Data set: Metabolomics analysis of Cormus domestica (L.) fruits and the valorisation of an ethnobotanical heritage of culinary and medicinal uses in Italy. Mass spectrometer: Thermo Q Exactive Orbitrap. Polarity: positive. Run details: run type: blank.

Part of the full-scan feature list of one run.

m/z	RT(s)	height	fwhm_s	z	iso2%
363.2864	651	4.2e6	2	1	-
365.2657	652	7.6e6	2	1	-
149.0119	656	1.0e8	20	-	-
306.2764	656	3.3e6	2	1	-
413.3021	657	9.2e6	4	1	5
647.5690	658	1.5e7	2	1	10
74.0963	659	1.6e7	42	-	-
87.0804	660	3.7e7	2	-	-
306.2764	660	3.8e6	2	1	-
90.9765	660	2.3e7	38	-	-
494.5653	660	2.3e7	2	1	7
803.5427	662	7.2e7	2	1	15
429.2396	662	9.4e6	2	1	6
413.2661	662	5.0e8	2	1	4
391.2843	662	2.4e8	2	1	-
450.3573	662	4.3e7	2	1	5
436.3417	662	3.9e7	2	1	5
149.0230	662	2.1e7	2	1	-
481.2531	662	1.3e7	2	1	5
464.3730	662	1.3e7	2	1	4
181.0492	662	1.2e7	2	1	-
163.0387	662	1.1e7	2	1	-
79.0752	662	5.0e6	6	-	-
475.2359	662	5.0e6	2	1	-
783.5738	662	6.1e7	2	1	15
393.2974	663	4.4e8	2	1	3
371.3156	663	1.5e8	2	1	3
763.6051	663	4.8e7	2	1	14
388.3418	663	3.5e7	2	1	3
416.3729	663	2.7e7	2	1	4
461.2844	663	9.2e6	2	1	-
432.3678	663	7.9e6	2	1	-
455.2673	663	6.5e6	2	1	-
400.3414	663	3.7e6	2	1	-
402.3576	663	3.6e6	2	1	-
409.2709	663	7.4e6	3	1	-
430.3885	663	7.0e6	2	1	-
381.2972	664	3.6e7	2	1	3
116.9857	666	5.3e7	12	-	-
471.2711	666	3.3e7	2	1	5
449.2892	666	8.8e6	2	1	-
522.5967	667	5.1e7	2	1	8
87.0804	668	3.3e7	2	-	-
87.0803	669	4.1e7	5	-	-
116.9857	671	5.4e7	5	-	-
324.3257	671	5.3e6	2	1	-
346.3076	671	3.9e6	2	1	-
116.9857	673	5.4e7	5	-	-
87.0803	673	4.1e7	3	-	-
550.6278	674	3.5e7	3	1	8
419.3146	675	1.1e7	5	1	-
423.3226	675	3.9e6	2	1	-
87.0804	677	3.9e7	2	-	-
441.2970	677	3.4e7	8	1	-
149.0119	678	1.2e8	18	-	-
338.3413	679	9.1e6	3	1	-
360.3232	679	1.8e7	3	1	3
116.9857	680	5.6e7	5	-	-
455.3125	681	4.0e6	5	1	-
90.9765	681	2.9e7	2	-	-
116.9857	682	5.6e7	3	-	-
90.9765	683	3.0e7	2	-	-
87.0803	685	4.8e7	6	-	-
149.0119	687	1.2e8	10	-	-
87.0803	689	4.5e7	7	-	-
449.3597	689	6.4e7	2	1	5
427.3776	689	7.8e6	2	1	-
472.4354	690	3.5e6	2	1	-
444.4041	690	3.4e6	2	1	-
352.3568	690	3.4e6	2	1	-
149.0119	692	1.2e8	8	-	-
116.9857	692	6.0e7	11	-	-
447.3440	692	4.3e6	5	1	-
90.9765	692	3.3e7	12	-	-
469.3281	692	5.7e6	2	1	-
449.3595	694	3.5e7	2	1	4
427.3776	694	4.6e6	2	1	-
394.3461	694	4.2e6	2	1	-
90.9765	697	3.3e7	2	-	-
116.9857	699	6.5e7	7	-	-
87.0804	701	4.8e7	3	-	-
149.0119	702	1.3e8	7	-	-
90.9765	702	3.5e7	6	-	-
610.1833	705	5.8e6	2	1	39
90.9765	705	3.4e7	3	-	-
116.9857	708	6.6e7	6	-	-
149.0119	710	1.3e8	6	-	-
90.9765	710	3.4e7	3	-	-
116.9857	712	6.2e7	2	-	-
90.9765	712	3.5e7	6	-	-
87.0804	712	4.2e7	3	-	-
149.0119	713	1.2e8	3	-	-
173.0286	713	6.2e7	34	-	-
116.9857	716	6.5e7	4	-	-
90.9765	716	3.5e7	2	-	-
684.2021	717	3.3e6	2	1	48
149.0119	717	1.4e8	8	-	-
569.3813	722	1.9e8	3	1	8
547.3989	722	8.3e7	2	1	7
606.4719	722	1.6e7	3	1	8
592.4563	722	1.2e7	3	1	9
637.3678	722	8.9e6	3	1	8
620.4876	722	4.9e6	3	1	-
585.3544	722	5.0e6	3	1	10
492.4404	723	3.5e6	2	1	-
173.0286	723	6.9e7	10	-	-
497.3958	723	2.9e7	3	1	6
663.4525	723	4.6e6	2	1	11
513.3698	723	3.8e6	2	1	-
685.4347	724	1.4e7	2	1	10
722.5262	724	5.4e6	3	1	15
173.0286	725	7.2e7	2	-	-
555.5104	725	5.1e6	6	-	-
87.0803	726	4.7e7	3	-	-
133.0344	728	5.9e7	59	-	-
173.0285	728	7.3e7	3	-	-
87.0803	728	5.0e7	6	-	-
116.9857	728	7.1e7	6	-	-
133.0344	729	6.2e7	1	-	-
173.0286	730	8.1e7	3	-	-
116.9857	731	6.7e7	2	-	-
90.9765	731	3.6e7	2	-	-
173.0286	732	8.3e7	2	-	-
116.9857	732	7.0e7	2	-	-
133.0344	732	6.3e7	2	-	-
177.9804	732	7.8e6	95	-	-
90.9765	733	3.7e7	5	-	-
87.0803	736	4.7e7	7	-	-
133.0344	737	6.4e7	2	-	-
173.0286	739	8.9e7	5	-	-
116.9857	739	7.5e7	6	-	-
90.9765	742	3.8e7	7	-	-
173.0286	743	9.1e7	3	-	-
133.0344	743	6.8e7	6	-	-
129.0520	744	6.9e6	122	-	-
90.9765	746	3.9e7	6	-	-
173.0286	746	1.0e8	4	-	-
116.9857	747	7.2e7	8	-	-
87.0803	747	4.8e7	11	-	-
173.0286	748	9.8e7	1	-	-
90.9765	749	4.0e7	2	1	-
173.0286	750	1.1e8	1	-	-
149.0119	751	1.4e8	35	-	-
133.0344	751	7.2e7	8	-	-
90.9765	751	3.9e7	3	-	-
226.9511	751	2.7e7	112	-	-
133.0344	753	7.1e7	2	-	-
90.9765	755	3.8e7	2	-	-
362.9258	755	4.4e6	106	-	-
149.0119	757	1.4e8	3	-	-
173.0286	759	1.1e8	9	-	-
90.9765	759	4.0e7	3	-	-
158.9638	759	1.7e7	114	-	-
133.0344	760	7.6e7	9	-	-
177.9804	760	8.8e6	20	-	-
294.9385	760	5.1e6	104	-	-
553.4585	762	5.4e7	3	1	7
569.4323	762	9.3e6	3	1	9
576.5343	762	5.8e6	3	1	8
548.5030	762	7.4e6	3	1	8
173.0286	763	1.2e8	4	-	-
74.0963	763	2.4e7	124	-	-
102.1276	763	1.8e7	142	-	-
177.9803	763	9.0e6	4	-	-
116.1432	763	3.8e6	132	-	-
87.0803	766	4.9e7	12	-	-
133.0344	766	7.9e7	5	-	-
116.9857	766	7.7e7	3	-	-
90.9765	768	3.8e7	3	-	-
116.9857	771	8.2e7	3	-	-
185.1144	771	5.4e6	114	-	-
87.0804	772	4.9e7	2	-	-
281.0480	772	3.4e6	115	-	-
87.0803	773	5.3e7	6	-	-
157.0832	773	5.0e6	124	-	-
171.0988	773	3.6e6	116	-	-
356.9089	773	3.5e6	98	-	-
173.0285	775	1.4e8	5	-	-
133.0344	775	8.5e7	8	-	-
149.0119	775	1.6e8	17	-	-
90.9765	775	3.7e7	3	-	-
88.1119	775	1.3e7	139	-	-
116.9857	776	9.2e7	5	-	-
199.1301	777	1.1e7	65	-	-
84.9595	777	1.5e7	57	-	-
220.9342	778	1.0e7	106	-	-
288.9216	778	7.7e6	105	-	-
151.0448	779	5.9e6	95	1	-
152.9468	779	5.2e6	93	-	-
184.9730	779	6.2e6	117	-	-
84.9595	780	2.6e7	3	-	-
149.0119	781	3.3e8	5	-	-
101.0081	781	8.8e6	67	-	-
162.9913	781	4.1e6	4	-	-
172.9785	781	1.9e8	2	-	-
133.0343	781	9.0e7	12	1	-
84.9595	781	3.3e7	1	-	-
177.9803	782	1.9e7	3	-	-
244.9007	782	3.6e6	41	-	-
105.0395	782	3.5e6	66	-	-
246.9434	782	3.4e6	7	-	-
165.0606	782	2.5e7	95	-	-
150.0152	782	1.4e7	13	-	-
142.0347	782	6.5e6	99	-	-
167.0581	782	4.2e6	96	-	-
135.0320	782	2.0e7	61	-	-
116.9857	783	2.6e8	7	1	1
84.9594	783	3.8e7	2	-	-
102.9700	783	5.4e6	12	-	-
162.9914	783	4.3e6	4	-	-
149.0119	783	4.4e8	10	-	-
121.0170	783	1.0e7	12	-	-
172.9784	783	4.2e8	2	-	-
181.0379	783	5.0e7	11	-	-
158.0122	783	3.1e7	11	-	-
167.0224	783	2.3e7	9	1	-
177.0066	783	1.6e7	12	-	-
163.9873	783	1.3e7	37	-	-
103.0065	784	1.5e7	13	-	-
134.9962	784	3.8e7	8	-	-
270.9099	784	2.1e7	7	-	-
153.0049	784	1.5e7	12	-	-
125.9860	784	1.4e7	9	1	-
88.9908	784	5.4e6	11	-	-
70.9802	784	4.7e6	10	-	-
186.9808	784	4.0e6	4	-	-
302.9362	784	1.8e7	7	1	57
272.9068	784	1.2e7	7	1	-
128.9886	784	4.2e6	8	-	-
306.9318	785	7.1e6	7	-	-
151.0161	785	3.7e6	10	-	-
130.9873	785	1.7e7	5	1	-
208.0110	785	7.5e6	11	-	-
238.8834	785	3.5e6	7	-	-
274.9056	785	7.7e6	7	-	-
98.9593	785	6.8e6	7	-	-
162.9584	785	6.0e6	7	-	-
108.9258	785	4.0e6	5	-	-
186.9940	785	3.4e6	7	-	-
144.9479	785	5.6e7	7	-	-
199.0107	785	1.5e7	11	-	-
200.9732	785	1.4e7	8	-	-
201.0059	785	5.9e6	10	-	-
100.9581	785	4.8e6	4	-	-
136.9538	785	4.3e6	11	-	-
312.8880	785	3.9e6	48	-	-
127.9638	785	3.8e6	11	-	-
131.9611	785	3.5e6	20	-	-
314.8843	785	3.4e6	9	-	-
172.9784	786	6.2e8	6	1	56
176.9741	786	2.3e8	8	1	3
140.9522	786	1.5e8	7	1	54
175.9849	786	8.5e7	11	1	37
181.9786	786	8.1e7	8	1	56
166.9846	786	7.9e7	11	1	39
328.8995	786	4.3e7	5	1	85
326.9027	786	3.9e7	5	1	-
185.9743	786	3.1e7	8	-	-
205.0046	786	1.8e7	8	-	-
122.9746	786	1.7e7	11	-	-
332.8950	786	1.5e7	5	1	36
153.9482	786	1.2e7	8	-	-
96.9624	786	9.7e6	7	-	-
207.0014	786	9.4e6	8	1	69
131.9749	786	9.2e6	11	-	-
202.9701	786	8.6e6	7	1	66
294.8764	786	8.2e6	5	-	-
337.8997	786	4.9e6	5	3	-
335.9032	786	4.4e6	5	-	-
170.9776	786	4.4e6	10	-	-
105.9627	786	4.2e6	7	-	-
118.9635	786	4.0e6	10	-	-
339.8981	786	4.0e6	5	-	-
168.9471	786	3.6e6	7	-	-
120.9791	786	4.5e7	12	-	-
149.9525	786	3.5e7	8	1	52
129.9795	786	2.3e7	12	-	-
130.9874	786	1.9e7	6	1	35
121.9870	786	1.4e7	12	-	-
143.9587	786	1.4e7	11	-	-
184.9852	786	1.3e7	11	-	-
143.9501	786	1.2e7	7	1	-
134.9583	786	1.2e7	11	-	-
160.9596	786	8.6e6	7	1	-
296.8733	786	8.3e6	5	1	84
179.9778	786	5.7e6	10	-	-
123.9825	786	5.4e6	11	-	-
186.9809	786	4.9e6	8	-	-
450.3569	786	3.7e6	7	-	-
159.9900	786	3.5e6	11	-	-
155.0007	786	3.8e6	11	-	-
162.0055	787	6.0e6	11	-	-
145.9541	788	5.1e6	8	-	-
643.5263	788	4.1e6	4	1	-
155.0291	788	7.8e6	8	-	-
88.0836	788	3.5e6	132	-	-
127.0343	789	4.9e6	8	-	-
322.9512	789	3.6e6	10	1	-
286.8823	790	9.1e6	7	-	-
288.8789	790	5.1e6	6	1	-
164.9843	790	3.3e8	3	-	-
134.9962	790	2.1e7	7	-	-
192.0081	790	1.8e7	12	-	-
320.9052	790	7.1e6	7	1	78
153.0699	790	1.4e7	7	-	-
149.0023	790	6.3e6	8	-	-
167.0492	790	4.1e6	8	-	-
159.9819	790	1.0e7	12	-	-
139.0543	790	8.7e6	12	-	-
290.8780	790	3.3e6	7	-	-
172.9784	791	2.9e8	1	-	-
318.9085	791	1.3e7	7	-	-
153.0335	791	3.5e6	23	-	-
160.9897	791	3.4e6	14	-	-
164.9842	791	4.0e8	4	1	1
151.0050	791	1.2e8	11	1	-
162.9887	791	2.4e7	9	1	-
205.9873	791	1.3e7	18	-	-
197.0103	791	1.2e7	7	-	-
192.9791	791	1.0e7	7	-	-
181.0285	791	8.2e6	8	-	-
165.9846	791	8.2e6	9	-	-
171.9891	791	6.0e6	9	-	-
262.9158	791	5.1e6	6	-	-
118.9788	791	1.1e8	13	1	-
132.9580	791	1.0e8	10	1	1
173.9846	791	9.4e7	9	1	-
141.9584	791	4.0e7	9	-	-
101.0960	791	3.0e7	133	1	-
127.9791	791	1.8e7	12	-	-
130.9627	791	6.8e6	10	-	-
182.9851	791	4.1e6	9	-	-
145.9896	791	3.8e6	38	-	-
87.0803	792	6.2e7	18	-	-
160.0053	792	1.7e7	11	-	-
75.0439	792	1.4e7	158	-	-
178.9997	792	5.2e6	9	-	-
146.9737	792	3.5e6	10	-	-
116.9857	793	1.1e8	3	-	-
162.9496	794	5.7e6	5	-	-
164.9466	794	5.3e6	4	1	36
154.9553	794	9.0e6	3	-	-
216.9991	795	3.8e6	3	-	-
163.9557	795	3.7e6	3	-	-
73.0646	795	9.4e6	11	-	-
141.9509	795	4.9e6	7	-	-
139.9526	796	1.1e7	7	-	-
94.9550	796	7.7e6	7	-	-
164.9842	796	2.4e8	2	-	-
126.9813	796	8.2e7	6	-	-
128.9794	796	3.8e7	6	1	-
135.9816	796	3.0e7	7	1	42
136.9893	796	2.4e7	22	-	-
171.9788	796	4.0e7	6	1	45
180.9790	796	5.6e6	7	-	-
144.9819	797	2.9e7	6	1	45
182.0232	797	1.4e7	7	-	-
96.9532	797	3.7e6	6	-	-
149.9971	797	6.6e6	9	-	-
279.9478	797	4.3e6	7	1	48
168.0077	797	3.3e6	11	-	-
112.9656	798	4.4e6	16	-	-
119.9866	798	3.8e6	11	-	-
161.9810	799	4.4e6	23	-	-
163.9764	799	6.8e7	23	-	-
141.0022	799	5.6e6	15	-	-
272.9168	799	4.7e6	13	-	-
173.0285	800	2.1e8	10	1	7
196.0026	800	5.7e7	13	-	-
171.0332	800	2.2e7	14	-	-
172.0323	800	2.0e7	14	1	74
194.0072	800	3.7e6	12	-	-
125.0387	802	5.8e6	23	-	-
187.0078	807	1.5e7	31	1	-
181.9869	808	7.9e6	46	-	-
173.0286	810	9.5e7	4	-	-
159.0129	811	2.3e7	40	1	-
150.9686	816	1.6e7	51	1	-
122.9737	816	3.6e6	45	-	-
104.9632	817	8.7e6	43	-	-
173.0286	820	4.1e7	12	-	-
134.9962	834	4.3e6	3	-	-
102.9701	838	3.5e6	36	-	-
116.9857	839	4.1e6	50	-	-
102.9701	846	3.4e6	3	-	-
102.9701	848	3.7e6	3	-	-
102.9701	851	3.6e6	1	-	-
102.9701	852	3.4e6	2	-	-
102.9701	855	3.3e6	1	-	-
102.9701	857	3.3e6	4	-	-
102.9701	861	3.5e6	8	-	-
